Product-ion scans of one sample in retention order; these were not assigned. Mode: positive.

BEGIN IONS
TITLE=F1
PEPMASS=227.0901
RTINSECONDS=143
227.0880 100
155.0677 44
181.0464 36
140.0471 11
191.1432 11
89.0641 10
85.0662 9
186.9746 9
173.0730 8
209.0639 8
163.1018 8
149.0542 8
164.0463 8
211.0954 8
209.1121 7
210.0546 7
167.1325 7
107.0511 6
109.0688 6
179.0682 6
156.0630 6
201.0417 6
182.0086 5
219.0523 5
183.0982 5
150.0951 5
167.1065 5
195.9948 5
123.0410 5
167.0586 4
211.1259 4
127.1095 4
215.0580 4
155.0429 4
181.1200 3
140.1222 3
END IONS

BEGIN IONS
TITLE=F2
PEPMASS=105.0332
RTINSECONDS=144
105.0325 100
105.0703 37
105.0560 14
END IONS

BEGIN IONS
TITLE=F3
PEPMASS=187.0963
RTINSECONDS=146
187.0998 100
95.0888 37
169.0746 34
123.0776 25
130.0296 21
81.0721 20
167.9707 19
95.0707 18
169.0193 17
141.0954 15
151.0739 15
141.0660 15
159.0987 14
168.1054 13
181.1194 13
163.1149 11
169.1253 8
END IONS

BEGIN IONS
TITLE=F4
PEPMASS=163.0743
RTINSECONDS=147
105.0316 100
163.0717 88
118.0434 23
135.0473 22
END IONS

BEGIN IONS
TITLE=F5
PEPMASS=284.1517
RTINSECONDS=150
265.1405 100
247.2411 67
265.2457 31
177.1628 26
227.1658 26
125.0952 26
247.1319 25
173.0864 22
95.0831 21
109.1029 20
159.1155 20
282.1471 20
95.0724 19
242.2234 19
99.0460 18
197.1177 18
126.1050 18
222.7721 18
149.1034 18
170.1128 18
135.0862 17
149.0636 17
102.0976 17
83.0914 16
247.1905 16
145.0528 15
211.0896 15
172.1222 15
195.0249 15
197.0720 14
268.1541 14
223.1920 14
140.1163 14
249.1741 14
266.2539 14
153.1287 13
END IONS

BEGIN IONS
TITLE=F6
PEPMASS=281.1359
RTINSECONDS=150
281.1326 100
265.1336 27
265.2577 23
143.1117 18
204.0273 16
245.1231 11
263.1348 10
111.1150 9
241.2210 9
279.1492 9
124.0645 9
189.0469 8
241.2004 8
279.0771 8
263.2424 7
279.1219 7
149.0169 7
123.0472 7
279.1695 7
125.0899 6
167.1439 6
247.1312 6
265.1054 6
205.0422 6
247.0233 5
247.2393 5
278.7329 5
279.2414 5
212.9742 4
166.0043 3
252.1260 2
262.1153 2
END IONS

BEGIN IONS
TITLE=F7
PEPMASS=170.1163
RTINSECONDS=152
125.0966 100
153.0920 93
107.0811 75
136.0850 64
109.0627 59
124.0079 46
151.0031 46
149.0118 23
88.9511 15
END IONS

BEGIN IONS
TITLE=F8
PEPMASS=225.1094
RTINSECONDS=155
225.1070 100
207.1375 15
139.0527 9
125.0889 8
163.0470 7
99.0824 7
161.0841 6
166.0944 6
141.0921 5
181.0538 5
209.1194 5
216.0771 5
123.0877 5
167.1517 4
164.1043 2
END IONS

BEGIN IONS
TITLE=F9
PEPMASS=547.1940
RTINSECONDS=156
337.1028 100
233.0784 21
338.1100 19
337.0275 7
365.1385 6
336.9762 4
234.0814 3
END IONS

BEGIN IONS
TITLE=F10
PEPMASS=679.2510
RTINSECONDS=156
365.1336 100
337.1036 63
366.1406 18
338.0999 9
367.1415 3
END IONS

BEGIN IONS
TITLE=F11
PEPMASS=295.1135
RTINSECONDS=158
167.1075 100
105.0333 89
250.1731 73
271.0958 65
195.0944 63
252.1834 63
179.1019 61
185.1572 59
181.1233 58
182.0914 57
109.0691 55
107.0442 54
277.2119 54
241.1050 53
255.2281 53
277.1204 53
293.1409 51
174.8292 48
231.0560 46
233.1140 46
254.1535 45
189.0461 44
293.1982 44
212.9912 41
285.0455 40
254.0752 38
279.2340 38
163.0771 36
221.1159 36
122.9697 22
90.0320 20
122.0461 20
254.7218 13
END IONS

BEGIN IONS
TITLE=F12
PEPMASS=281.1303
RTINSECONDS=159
249.0465 100
263.1234 71
265.1356 54
213.0462 49
93.0689 48
249.0769 48
215.0278 45
262.0914 44
168.0989 43
263.2421 41
231.0467 40
157.0532 38
172.0773 38
189.0503 38
189.1280 35
265.2619 35
247.1415 34
120.0808 32
240.1468 32
95.0827 30
141.1593 30
137.1360 29
165.0869 28
269.0981 28
213.1211 27
279.0895 27
157.1132 25
175.0925 25
279.1877 25
218.1201 24
267.0610 24
171.1019 23
111.0721 23
265.2435 22
279.1645 22
223.0958 21
END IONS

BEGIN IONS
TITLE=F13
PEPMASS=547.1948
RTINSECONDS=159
337.1049 100
233.0764 14
338.1035 12
371.1382 4
231.0458 4
END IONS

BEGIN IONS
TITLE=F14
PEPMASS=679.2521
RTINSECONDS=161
365.1351 100
337.1033 54
366.1426 29
338.1063 13
365.0447 6
367.1360 3
365.9716 3
END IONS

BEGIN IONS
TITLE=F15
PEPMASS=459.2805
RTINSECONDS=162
177.1099 100
459.2736 66
133.0874 63
233.0747 47
371.2389 36
249.1077 30
305.0594 29
217.0783 28
215.0283 26
246.1370 26
223.0949 26
272.1078 26
265.0810 24
457.2564 24
189.0538 23
252.0875 22
456.1760 22
221.1210 21
222.9967 21
163.0683 21
277.0528 19
323.1283 19
131.0342 19
145.0517 17
224.1488 17
378.1612 17
414.2386 17
445.0685 17
255.0169 16
227.0597 16
320.0293 16
168.0657 16
219.1210 15
251.0969 15
217.0389 15
277.0933 15
END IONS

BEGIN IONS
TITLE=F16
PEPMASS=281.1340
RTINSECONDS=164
279.1451 100
247.1203 49
141.0935 44
223.0631 43
179.1437 42
258.1427 41
181.0810 39
182.1180 38
157.0792 38
199.1733 37
245.2168 37
123.0769 36
127.0442 36
235.0861 34
111.1122 33
153.1642 33
101.0550 32
175.1001 32
135.0627 32
177.1702 31
151.0957 31
167.1776 31
153.1218 30
183.1033 30
265.1457 30
212.0720 29
265.2369 29
135.1127 27
238.9945 27
223.2059 27
261.1502 26
193.1641 26
227.1593 26
239.0802 26
267.0545 26
109.0963 24
END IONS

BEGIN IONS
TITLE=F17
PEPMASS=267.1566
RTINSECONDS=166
267.1526 100
249.1077 56
161.0975 9
250.1147 8
249.0773 7
123.1155 7
141.0947 7
249.1664 6
245.0504 6
153.1218 6
188.9858 6
223.2029 5
235.0282 5
121.1061 5
224.1257 5
231.1049 5
81.0747 5
203.1006 5
223.1230 5
115.9705 5
241.0004 5
170.1165 5
251.1922 5
265.0652 5
265.2341 5
231.1259 4
189.0551 4
216.0479 4
207.0991 4
197.1169 4
170.0687 4
230.1162 4
215.0982 4
251.0797 4
206.0649 3
250.0903 3
END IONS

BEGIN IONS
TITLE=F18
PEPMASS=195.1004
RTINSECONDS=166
195.0978 100
172.9759 14
179.0930 14
178.1256 11
177.0045 10
169.0739 9
168.1254 4
177.0540 4
END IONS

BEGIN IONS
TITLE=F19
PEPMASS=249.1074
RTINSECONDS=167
227.1057 100
231.1319 90
169.1202 83
201.0370 83
157.0669 77
107.0881 65
209.1244 64
230.9961 64
149.0995 58
222.1048 58
190.0972 51
230.0852 50
185.0582 43
192.0768 43
208.7742 42
238.1496 42
195.1061 19
END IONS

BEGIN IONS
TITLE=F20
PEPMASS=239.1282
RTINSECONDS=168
163.0742 100
239.1249 83
119.0938 20
125.0998 18
105.0348 16
179.0970 15
223.0843 15
110.1023 14
192.1792 14
117.0854 14
117.0999 13
111.0823 13
221.1811 11
163.1088 11
165.0538 11
164.0647 10
164.0810 10
193.0981 10
220.2157 10
235.0894 9
221.0820 9
141.1605 8
211.9973 8
181.0700 7
197.0181 7
99.0440 6
179.8572 6
223.1347 6
233.0775 4
END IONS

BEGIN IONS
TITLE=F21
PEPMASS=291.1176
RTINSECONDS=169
291.1201 100
244.1525 14
184.0895 13
107.0832 12
236.1412 12
219.0739 12
123.1244 11
289.2144 10
123.0429 10
159.0795 10
225.0567 9
163.0781 9
257.1546 9
273.0878 9
235.1184 9
197.0229 8
127.0736 8
215.0291 8
255.1467 8
236.1090 8
273.1376 7
289.0981 7
274.1314 7
254.9720 7
267.0396 7
155.0685 6
196.9926 6
212.1319 6
283.0145 5
289.1348 3
197.1273 2
END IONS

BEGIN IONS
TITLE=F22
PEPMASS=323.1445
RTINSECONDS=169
323.1427 100
321.1192 17
305.1308 12
166.9949 10
137.0235 9
321.1492 9
306.1406 9
204.9616 9
173.0244 8
221.1689 8
198.0585 8
299.0347 8
168.0762 8
173.1274 8
249.1042 8
159.0582 7
247.2359 7
249.0750 7
229.9913 7
177.0835 7
265.1143 7
195.1002 7
235.1716 6
249.1424 6
93.0311 6
304.1873 6
183.0661 6
240.0328 6
239.0890 6
259.1371 6
307.1381 6
193.1200 6
143.0765 5
251.2038 5
298.1190 5
215.0594 5
END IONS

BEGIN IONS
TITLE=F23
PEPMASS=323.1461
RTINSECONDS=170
323.1451 100
305.1378 16
125.1009 12
105.0509 11
321.1394 10
178.0092 10
303.1534 9
287.1530 9
123.0782 9
145.0478 9
199.1653 8
291.1058 8
321.2177 8
276.1570 8
163.0225 8
247.2364 8
280.1592 8
199.9758 8
281.0740 7
260.0159 7
162.0993 7
237.1009 7
314.1335 7
233.1529 7
238.0344 7
318.9747 7
321.0775 7
137.0415 6
162.0661 6
265.9806 6
160.9964 6
203.1420 6
177.1656 6
255.0915 6
114.0675 5
265.2433 5
END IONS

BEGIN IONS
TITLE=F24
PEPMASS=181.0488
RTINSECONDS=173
181.0460 100
159.9728 11
93.0393 9
142.0301 7
105.0152 7
95.0518 7
173.9958 6
171.0609 6
162.0677 5
177.0053 4
141.9432 2
110.0383 2
END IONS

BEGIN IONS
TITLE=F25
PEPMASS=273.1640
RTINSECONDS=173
273.1631 100
105.0379 8
231.0338 8
99.0455 8
193.0887 6
161.0882 6
153.9675 5
257.1643 5
151.0056 5
173.0105 5
239.1300 5
245.0688 5
193.0717 4
255.1164 4
256.1900 4
178.1006 4
185.0551 4
214.1762 4
127.0785 4
228.0862 4
271.1624 4
210.1450 4
207.0735 3
255.1375 3
165.0937 3
235.7761 3
211.1368 3
256.0940 3
153.8018 2
264.8062 2
END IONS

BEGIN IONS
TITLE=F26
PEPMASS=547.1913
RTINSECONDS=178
337.1010 100
338.1049 52
545.1962 18
267.1594 16
267.1465 13
233.0418 11
299.0883 9
233.0694 7
363.1761 7
177.0808 7
307.1421 7
207.1135 6
327.1615 6
229.1210 6
229.0515 6
296.1338 6
365.1401 6
207.0286 6
236.0889 5
355.0993 5
528.2668 5
293.1427 5
289.1411 5
385.1245 5
460.9603 5
545.3365 5
336.0764 5
265.1078 5
309.0622 5
329.1286 5
529.2699 5
237.1116 4
269.1001 4
319.1002 4
251.1432 4
387.1185 4
END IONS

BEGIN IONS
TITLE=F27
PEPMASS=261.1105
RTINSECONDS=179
245.1376 100
227.1291 86
227.1639 38
189.1088 37
125.0928 18
171.1025 15
97.0987 13
209.1549 12
151.1141 8
215.0290 8
208.1319 8
173.1152 8
91.0266 7
210.1525 7
123.1023 7
171.0843 7
191.1404 7
179.0006 6
243.1460 6
146.9719 6
246.1475 6
242.2189 6
143.9781 6
225.0181 6
225.1455 6
245.1065 6
228.1346 5
243.1109 5
179.1035 5
225.1090 5
155.1043 5
200.9852 5
125.0375 5
214.1014 5
135.0637 5
107.0526 4
END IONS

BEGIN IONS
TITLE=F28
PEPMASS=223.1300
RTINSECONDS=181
223.1286 100
207.1313 18
165.1310 11
165.0766 10
205.0815 10
189.1351 9
189.0439 9
163.0344 9
181.1184 8
216.9820 8
153.0838 6
209.0388 6
199.7859 3
159.9695 2
END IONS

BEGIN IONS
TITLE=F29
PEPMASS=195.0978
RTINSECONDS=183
195.0981 100
133.0878 12
177.0939 11
93.0751 10
157.8171 7
141.9765 6
176.1428 5
END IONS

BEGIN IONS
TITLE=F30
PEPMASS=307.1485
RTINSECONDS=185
307.1500 100
305.1316 17
291.0962 12
245.0634 9
109.0639 6
172.0577 6
227.0645 6
211.0707 5
291.1421 5
153.0402 4
253.1491 4
263.0800 4
164.1729 4
294.0432 4
261.2654 4
263.1039 4
239.1280 4
305.2526 4
281.0580 4
255.1280 4
187.0197 4
255.0767 4
156.0863 4
205.1138 4
290.1553 4
231.1194 4
143.0618 3
210.0599 3
213.2222 3
270.1751 3
233.0788 3
271.1341 3
169.0813 3
273.1619 3
291.0495 3
248.1544 3
END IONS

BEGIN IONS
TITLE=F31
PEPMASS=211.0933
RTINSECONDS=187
211.0928 100
149.0604 12
105.0336 3
150.0636 1
119.0858 1
END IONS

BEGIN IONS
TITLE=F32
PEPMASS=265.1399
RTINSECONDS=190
265.1378 100
249.1130 9
209.1160 6
105.0302 3
109.0959 3
191.1087 2
111.0806 2
205.0899 2
97.0877 2
147.1170 2
205.0052 2
263.1016 2
171.1136 2
177.0562 2
176.0824 2
97.0646 2
247.1360 2
217.0864 2
131.0835 2
159.0798 2
245.0436 2
188.9336 2
119.0856 2
137.0497 2
263.0816 2
135.1152 1
145.0627 1
128.8597 1
208.9824 1
247.0815 1
207.0413 1
247.2444 1
206.9741 1
237.0789 1
249.0670 1
205.1196 1
END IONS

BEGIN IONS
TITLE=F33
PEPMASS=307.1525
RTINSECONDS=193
307.1488 100
305.1314 16
137.0421 10
226.9194 10
286.1440 9
173.1178 9
109.0970 9
147.1035 8
288.1914 8
267.0777 8
285.0313 8
133.1091 7
109.0530 7
289.1582 7
289.2701 7
95.0891 7
167.0598 7
276.1592 7
281.0196 7
290.1667 7
173.0258 6
245.1109 6
259.2111 6
290.2064 6
237.0755 6
165.0586 5
196.0905 5
291.1673 5
234.1232 5
260.1619 5
247.1396 5
299.3191 3
199.0792 3
206.8479 2
230.2276 2
END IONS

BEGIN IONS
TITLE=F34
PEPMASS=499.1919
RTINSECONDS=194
499.1939 100
337.1004 13
233.0744 9
338.1094 8
337.0635 7
261.0829 7
245.0790 6
338.1478 5
258.0602 5
497.1910 5
497.1304 5
497.2460 5
335.1444 5
474.2662 5
497.2820 5
278.0577 5
181.0440 4
125.0626 4
133.0882 4
291.1252 4
191.1087 4
209.1121 4
256.1104 4
144.0348 4
265.0338 4
337.0356 4
481.2938 4
139.1140 4
196.9370 4
235.0675 4
251.0912 4
193.0772 4
234.0853 4
255.1131 4
271.0769 4
322.1292 4
END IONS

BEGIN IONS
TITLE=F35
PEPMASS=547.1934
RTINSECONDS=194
337.1037 100
338.1008 19
233.0748 14
337.0369 7
335.1544 4
235.0939 3
335.1909 3
END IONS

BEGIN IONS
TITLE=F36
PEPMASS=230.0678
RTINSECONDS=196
105.0328 100
230.0685 91
215.0214 87
150.0606 59
149.0589 56
212.0978 40
197.0082 32
160.9900 24
179.0027 22
207.0516 19
145.0127 13
106.0337 12
163.0344 11
225.0698 11
181.0381 11
151.0626 10
100.9878 8
119.0046 8
107.0390 8
162.9883 6
180.9376 6
103.9825 6
164.9421 6
225.0408 6
184.9991 4
214.9448 4
220.0262 4
194.1555 4
104.9885 4
175.1166 4
213.0994 4
152.0936 4
178.9550 4
161.9758 4
END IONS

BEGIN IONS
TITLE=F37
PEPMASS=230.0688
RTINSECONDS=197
230.0681 100
105.0341 98
215.0223 72
150.0620 68
212.0972 38
197.0139 33
149.0575 26
160.9914 25
207.0465 19
106.0372 15
216.0241 14
163.0238 13
211.0938 11
178.9962 10
225.0703 9
149.0326 8
213.1020 8
161.9926 7
198.0173 7
214.9826 7
213.1470 6
181.0295 5
148.9820 4
96.0535 4
178.9495 4
196.9710 4
211.1712 3
145.0192 3
END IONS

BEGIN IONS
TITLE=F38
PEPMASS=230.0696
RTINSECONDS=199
215.0198 100
150.0606 77
105.0312 61
212.0970 55
197.0098 40
149.0612 36
181.0447 32
216.0241 23
106.0357 21
213.1001 20
160.9946 19
207.0420 17
148.9827 15
211.1246 14
152.1189 14
160.9665 13
164.0277 13
193.1143 13
196.9843 13
163.0290 12
198.0154 12
219.0240 12
104.9883 12
179.0007 11
225.0633 10
84.0586 10
178.9869 9
215.2295 9
192.2486 9
195.1344 8
161.9860 8
145.0139 7
211.0983 7
144.9965 6
END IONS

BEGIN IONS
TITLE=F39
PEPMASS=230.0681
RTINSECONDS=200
105.0328 100
215.0200 93
212.1004 76
197.0108 57
207.0477 42
195.1357 40
150.0717 37
150.0555 37
114.0896 36
225.0707 35
137.0897 33
109.0937 31
213.0865 31
125.0960 30
99.0787 29
145.0129 29
168.1036 27
214.1157 27
211.1212 26
106.0374 26
211.1619 25
216.9799 23
149.0992 22
195.1017 22
167.1073 22
211.0934 22
213.1065 22
150.0281 20
211.0580 20
107.0889 19
121.0889 19
185.1235 17
196.9715 17
187.0275 16
198.0105 14
106.0096 14
END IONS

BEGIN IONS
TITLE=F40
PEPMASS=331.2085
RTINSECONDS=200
331.2068 100
149.0584 65
329.1836 9
161.0962 7
267.0422 6
149.0275 6
221.1521 5
227.1384 5
236.0758 5
315.0365 5
295.0850 5
155.0742 5
167.0631 5
217.1212 4
189.1254 4
249.1491 4
131.9007 4
216.1303 4
141.0465 4
167.0952 4
284.1537 4
315.1171 4
152.1031 4
239.1635 4
259.0790 4
293.1786 4
329.2539 4
168.1046 4
185.1393 3
239.2367 3
295.1891 3
167.1089 3
195.0185 3
271.1831 3
179.9474 3
283.0247 3
END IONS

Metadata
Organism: Homo sapiens
Instrument: maXis
Study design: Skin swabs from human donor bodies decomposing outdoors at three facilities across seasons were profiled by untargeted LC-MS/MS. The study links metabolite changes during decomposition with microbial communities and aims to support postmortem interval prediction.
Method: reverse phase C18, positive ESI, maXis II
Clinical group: deceased
Treatment: decomposition of donor body outdoors
Extract: 80% methanol
Material: skin swab
Study: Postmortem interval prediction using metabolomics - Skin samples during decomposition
